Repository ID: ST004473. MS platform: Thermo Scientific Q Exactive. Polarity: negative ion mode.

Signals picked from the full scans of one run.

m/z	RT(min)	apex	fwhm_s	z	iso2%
105.989	15.46	1.2e6	98	-	-
146.966	15.72	1.1e6	39	-	-
235.954	15.89	8.6e5	65	-	-
191.020	16.01	8.6e5	49	-	-
96.970	16.31	1.5e7	61	-	-
78.959	16.31	4.6e6	61	-	-
96.960	16.38	9.1e5	21	-	-
254.914	16.39	5.4e5	34	-	-
196.895	16.42	1.2e6	34	-	-
96.960	16.45	9.3e5	10	-	-
195.906	16.52	4.8e5	36	-	-
174.947	16.54	1.2e6	41	-	-
194.906	16.60	2.9e6	53	-	-
272.883	16.66	9.0e5	29	-	-
76.970	16.76	4.6e5	28	-	-
94.981	16.82	7.3e6	203	1	4
83.025	16.85	5.1e5	331	1	-
156.928	16.87	5.2e5	4	-	-
194.947	16.88	1.6e6	13	1	6
158.970	16.90	1.2e6	7	1	7
114.980	16.90	1.1e6	11	-	-
236.861	16.90	6.3e5	8	-	-
192.958	16.90	5.9e5	11	-	-
137.996	16.91	5.0e5	12	-	-
254.968	16.92	6.9e5	9	-	-
115.040	16.92	4.5e5	345	-	-
156.991	16.93	4.5e7	13	1	8
158.970	16.93	1.1e6	4	1	8
142.975	16.93	5.7e5	12	-	-
220.887	16.94	8.2e5	6	-	-
236.919	16.95	9.5e5	6	-	-
278.929	16.96	1.3e6	6	-	-
156.928	16.96	5.5e5	6	1	9
302.891	16.96	5.5e5	6	-	-
140.963	16.97	1.5e6	5	-	-
204.913	16.97	7.1e5	6	-	-
178.934	16.98	6.8e5	6	-	-
244.906	16.98	5.3e5	6	-	-
318.922	16.98	4.6e5	6	-	-
220.945	16.99	2.3e6	7	1	7
196.983	16.99	1.5e6	9	-	-
360.933	16.99	5.8e5	6	1	15
262.955	17.00	4.4e6	8	1	7
176.984	17.00	1.9e6	14	-	-
286.917	17.00	1.2e6	6	1	7
298.932	17.00	7.1e5	9	-	-
326.909	17.00	5.2e5	6	-	-
376.964	17.00	4.2e5	7	-	-
238.994	17.01	3.2e6	12	1	-
140.963	17.02	3.7e6	3	-	-
162.960	17.02	1.3e6	9	-	-
141.070	17.03	4.4e6	3	-	-
142.996	17.03	1.7e6	6	-	-
302.948	17.03	1.5e6	8	1	8
368.920	17.03	7.7e5	7	-	-
228.932	17.03	5.9e5	7	-	-
188.939	17.03	4.9e5	8	-	-
100.986	17.03	4.8e5	7	-	-
344.959	17.04	2.4e6	10	1	7
278.987	17.04	2.1e6	11	-	-
270.943	17.04	1.6e6	11	-	-
384.951	17.04	1.1e6	7	1	-
116.929	17.04	8.2e5	6	-	-
126.905	17.04	6.4e5	17	-	-
450.923	17.04	5.4e5	8	-	-
106.041	17.04	4.8e5	6	-	-
204.971	17.05	5.0e6	12	1	-
360.990	17.05	2.3e6	12	-	-
100.986	17.06	4.7e5	8	-	-
320.997	17.07	2.8e6	19	1	8
146.966	17.07	1.2e6	4	-	-
310.935	17.07	9.2e5	10	-	-
258.987	17.07	4.8e5	18	-	-
532.926	17.07	4.2e5	10	-	-
178.973	17.08	3.3e6	23	1	-
154.062	17.08	1.7e6	24	-	-
392.938	17.08	6.5e5	11	-	-
548.957	17.08	6.1e5	11	-	-
286.974	17.09	4.9e6	14	1	2
352.946	17.09	2.2e6	10	1	-
172.958	17.09	1.2e6	6	-	-
154.947	17.09	8.3e5	6	-	-
466.954	17.09	7.6e5	10	1	-
142.996	17.10	2.1e6	5	-	-
434.949	17.10	1.9e6	16	-	-
426.962	17.10	1.5e6	11	-	-
442.993	17.10	1.2e6	17	1	7
474.941	17.10	5.7e5	13	-	-
196.994	17.10	4.8e5	4	-	-
614.929	17.10	4.7e5	8	-	-
540.913	17.10	4.3e5	12	-	-
508.964	17.10	1.1e6	15	1	-
141.035	17.11	5.1e5	12	-	-
122.022	17.12	9.3e5	35	-	-
181.009	17.13	2.5e7	37	1	-
99.006	17.13	1.9e7	45	1	-
368.977	17.14	5.1e6	22	-	-
142.996	17.14	2.5e6	24	-	-
403.000	17.14	1.9e6	29	1	-
590.968	17.14	1.1e6	16	-	-
672.971	17.14	6.9e5	20	-	-
141.037	17.14	4.7e5	4	-	-
328.985	17.15	1.4e7	31	-	-
450.980	17.15	4.2e6	28	-	-
556.945	17.15	6.4e5	15	-	-
524.996	17.15	5.7e5	15	-	-
622.917	17.15	5.6e5	11	-	-
224.999	17.15	4.5e5	34	-	-
106.041	17.16	1.1e6	3	-	-
141.070	17.19	8.1e6	6	-	-
140.964	17.21	9.4e6	6	-	-
119.017	17.21	5.5e6	22	1	-
598.955	17.21	2.6e6	25	-	-
463.970	17.21	6.6e5	22	-	-
127.001	17.22	6.5e6	30	-	-
638.948	17.22	8.3e5	19	-	-
704.920	17.22	6.0e5	11	-	-
179.038	17.23	3.5e6	21	-	-
143.991	17.23	1.7e6	27	-	-
142.074	17.23	4.3e5	9	-	-
89.024	17.24	1.6e6	6	-	-
116.973	17.24	6.3e5	29	-	-
483.966	17.25	6.5e5	16	-	-
786.923	17.28	5.8e5	20	-	-
140.963	17.29	9.7e6	4	-	-
822.982	17.29	8.4e5	16	-	-
802.954	17.29	7.8e5	18	-	-
142.012	17.29	5.1e5	20	-	-
774.942	17.29	4.9e5	8	-	-
532.983	17.30	4.2e6	26	-	-
639.957	17.30	1.1e6	17	-	-
567.007	17.30	9.4e5	22	-	-
751.483	17.30	8.6e5	11	-	-
546.474	17.30	7.0e5	15	-	-
884.957	17.30	5.9e5	18	-	-
222.913	17.31	1.2e6	5	-	-
209.004	17.31	1.1e6	25	-	-
347.020	17.31	6.8e5	18	-	-
429.023	17.31	4.3e5	19	-	-
680.959	17.32	3.5e6	22	-	-
545.973	17.32	2.4e6	16	1	-
364.961	17.32	2.0e6	31	-	-
89.024	17.32	1.6e6	6	-	-
446.964	17.32	1.5e6	24	-	-
485.003	17.32	1.2e6	26	-	-
576.973	17.32	7.7e5	25	-	-
904.985	17.32	6.1e5	16	-	-
700.955	17.32	5.1e5	14	-	-
648.474	17.32	4.5e5	8	2	-
778.993	17.33	1.8e6	15	-	-
305.195	17.33	1.3e6	15	-	-
524.967	17.33	9.1e5	21	-	-
331.000	17.33	4.9e5	25	-	-
731.013	17.33	4.5e5	10	-	-
607.472	17.33	4.5e5	13	-	-
342.979	17.33	4.5e5	29	-	-
127.997	17.34	2.3e6	27	-	-
140.965	17.34	9.8e5	6	-	-
599.457	17.34	5.5e5	3	-	-
141.041	17.34	4.8e5	8	-	-
669.980	17.34	4.3e5	3	-	-
762.962	17.35	2.7e6	17	1	-
304.852	17.35	1.4e6	3	-	-
386.786	17.35	9.5e5	14	-	-
141.966	17.35	5.1e5	17	-	-
468.708	17.35	4.2e5	15	-	-
410.988	17.37	1.8e7	26	-	-
586.974	17.37	3.0e6	15	-	-
493.994	17.37	1.7e6	22	1	-
721.960	17.37	1.1e6	11	2	-
534.494	17.37	7.8e5	13	-	-
659.002	17.37	6.3e5	13	-	-
967.968	17.37	5.0e5	7	-	-
868.925	17.37	4.9e5	9	-	-
592.029	17.37	4.8e5	14	-	-
741.005	17.37	4.7e5	12	-	-
577.950	17.37	4.6e5	6	2	-
986.010	17.37	4.4e5	13	1	-
563.014	17.37	4.2e5	5	-	-
345.016	17.38	3.8e7	24	1	-
574.994	17.38	1.8e7	17	1	3
656.997	17.38	1.4e7	14	-	-
140.964	17.38	1.2e7	9	1	-
821.003	17.38	5.6e6	12	-	-
614.987	17.38	3.8e6	22	-	-
696.990	17.38	2.7e6	18	-	-
504.971	17.38	1.9e6	17	-	-
926.967	17.38	1.6e6	12	1	-
291.008	17.38	1.5e6	18	-	-
606.971	17.38	1.3e6	15	1	-
575.496	17.38	1.1e6	11	-	-
710.481	17.38	1.1e6	11	-	-
387.267	17.38	1.0e6	13	-	-
686.018	17.38	1.0e6	9	-	-
587.476	17.38	9.6e5	13	-	-
873.986	17.38	8.0e5	8	2	-
143.023	17.38	6.8e5	23	-	-
763.462	17.38	5.6e5	8	2	-
897.946	17.38	5.1e5	10	-	-
914.986	17.38	4.7e5	7	2	-
669.967	17.38	4.5e5	7	-	-
741.956	17.38	4.5e5	6	-	-
658.977	17.39	1.6e6	22	-	-
635.016	17.39	1.1e6	16	1	-
803.964	17.39	9.4e5	12	2	-
832.984	17.39	8.5e5	11	2	-
688.974	17.39	8.2e5	15	2	-
862.004	17.39	6.8e5	7	2	-
635.041	17.39	6.6e5	11	-	-
729.976	17.39	5.5e5	11	-	-
566.471	17.39	4.4e5	17	-	-
469.357	17.39	4.2e5	13	-	-
739.000	17.39	1.0e7	13	1	-
715.039	17.39	9.1e6	11	1	-
903.006	17.39	3.2e6	12	1	6
709.980	17.39	2.6e6	11	-	-
844.965	17.39	2.2e6	15	1	-
533.993	17.39	2.2e6	13	-	-
553.989	17.39	1.9e6	13	2	-
879.045	17.39	1.7e6	10	-	-
594.990	17.39	1.5e6	13	2	-
657.499	17.39	1.2e6	11	-	-
647.973	17.39	1.2e6	14	-	-
635.992	17.39	1.1e6	12	2	-
645.017	17.39	1.1e6	8	2	-
739.501	17.39	9.1e5	8	1	-
885.965	17.39	7.9e5	11	1	-
860.996	17.39	7.7e5	15	-	-
727.020	17.39	7.2e5	8	1	-
604.015	17.39	6.2e5	8	-	-
961.048	17.39	6.2e5	8	-	-
681.963	17.39	6.2e5	17	-	-
809.023	17.39	6.1e5	6	-	-
821.504	17.39	5.2e5	4	-	-
845.466	17.39	5.0e5	7	2	-
815.944	17.39	4.5e5	13	2	-
141.017	17.40	8.1e8	27	1	1
627.976	17.40	2.9e6	14	-	-
697.999	17.40	1.9e6	11	2	-
512.987	17.40	1.4e6	17	-	-
565.969	17.40	1.3e6	17	-	-
386.782	17.40	1.1e6	11	-	-
740.980	17.40	9.2e5	18	-	-
455.014	17.40	7.8e5	12	-	-
768.022	17.40	6.3e5	9	2	-
886.466	17.40	4.2e5	10	2	-
305.023	17.41	1.7e8	16	1	1
223.020	17.41	1.4e8	22	1	1
387.027	17.41	1.3e8	13	1	2
469.029	17.41	6.8e7	13	1	2
551.032	17.41	3.4e7	11	1	3
263.013	17.41	2.6e7	28	1	2
427.019	17.41	2.1e7	21	1	-
633.036	17.41	1.9e7	11	1	-
492.991	17.41	1.5e7	22	-	-
509.022	17.41	1.0e7	18	1	4
797.042	17.41	3.6e6	10	1	-
615.996	17.41	3.3e6	11	2	-
591.025	17.41	2.7e6	17	-	-
668.978	17.41	2.6e6	12	2	-
553.012	17.41	2.2e6	18	-	-
658.002	17.41	1.9e6	13	-	-
750.981	17.41	1.7e6	10	1	-
411.991	17.41	1.7e6	26	1	-
373.011	17.41	1.4e6	17	-	-
791.983	17.41	1.3e6	10	2	-
985.009	17.41	1.2e6	11	-	-
822.007	17.41	1.2e6	12	1	-
387.271	17.41	1.2e6	7	-	-
780.002	17.41	1.1e6	9	2	-
528.967	17.41	9.1e5	20	-	-
610.971	17.41	6.4e5	13	-	-
537.017	17.41	4.8e5	12	-	-
628.477	17.42	1.1e6	14	2	-
388.022	17.42	9.6e5	13	-	-
470.025	17.42	8.8e5	13	-	-
720.951	17.42	7.1e5	23	-	-
306.019	17.42	6.5e5	18	-	-
727.520	17.42	5.4e5	5	-	-
142.012	17.42	5.1e5	11	-	-
469.352	17.42	5.1e5	12	-	-
471.009	17.42	4.7e5	22	-	-
880.048	17.42	4.4e5	8	-	-
468.703	17.43	4.6e5	10	-	-
223.127	17.44	1.4e6	9	-	-
649.010	17.45	5.9e5	17	-	-
554.016	17.45	4.2e5	12	-	-
557.954	17.46	8.0e5	22	-	-
618.951	17.46	4.6e5	3	-	-
141.000	17.46	4.3e5	10	-	-
141.036	17.47	6.9e5	8	-	-
622.917	17.49	5.2e5	5	-	-
494.970	17.49	4.8e5	29	-	-
282.958	17.50	3.1e6	37	-	-
516.952	17.50	2.3e6	6	-	-
426.962	17.50	7.1e5	6	-	-
278.987	17.50	6.4e5	7	-	-
468.946	17.50	4.8e5	29	-	-
246.981	17.51	1.8e7	12	1	1
434.949	17.51	2.2e6	7	1	-
154.062	17.51	1.3e6	4	1	-
329.988	17.51	1.1e6	30	-	-
344.959	17.51	6.7e5	7	-	-
474.941	17.51	6.5e5	6	-	-
556.945	17.51	6.4e5	6	-	-
386.943	17.51	4.6e5	8	-	-
196.994	17.51	4.4e5	3	-	-
286.974	17.52	5.7e6	8	1	2
172.958	17.52	1.4e6	4	-	-
154.947	17.52	8.9e5	3	-	-
352.946	17.53	3.0e6	6	1	2
262.955	17.53	8.0e5	8	-	-
304.940	17.53	4.8e5	10	-	-
540.913	17.53	4.2e5	6	-	-
392.938	17.54	7.9e5	6	-	-
106.041	17.54	7.6e5	5	-	-
376.907	17.54	5.8e5	6	-	-
310.935	17.54	1.4e6	7	1	-
200.955	17.54	6.2e5	21	-	-
244.963	17.54	6.1e5	9	-	-
204.971	17.55	7.5e6	10	-	-
270.943	17.55	2.7e6	9	1	-
178.973	17.56	4.5e6	30	-	-
176.984	17.56	2.0e6	18	-	-
260.976	17.56	1.9e6	45	-	-
228.932	17.56	1.2e6	10	-	-
258.987	17.56	6.2e5	13	-	-
240.947	17.56	4.3e5	14	-	-
162.960	17.57	2.2e6	12	-	-
188.939	17.57	8.7e5	12	-	-
100.986	17.57	5.8e5	23	-	-
294.904	17.57	4.6e5	9	-	-
141.070	17.67	1.4e6	4	-	-
141.070	17.74	1.2e6	2	-	-
141.070	17.78	1.0e6	3	-	-
140.964	17.81	8.7e5	5	-	-
140.964	17.84	8.0e5	2	-	-
140.964	17.87	7.3e5	5	-	-
146.966	17.95	2.2e6	33	-	-
140.964	17.95	5.2e5	3	-	-
141.071	17.95	5.1e5	4	1	-
141.070	17.96	5.3e5	9	1	-
140.964	17.99	4.9e5	4	-	-
255.108	18.07	6.3e5	22	1	-
145.098	18.08	1.8e7	23	1	-
131.083	18.08	3.2e6	26	1	-
227.101	18.08	1.3e6	20	-	-
146.102	18.08	1.3e6	21	1	-
173.104	18.09	1.1e7	26	1	-
154.062	18.09	1.5e6	53	1	1
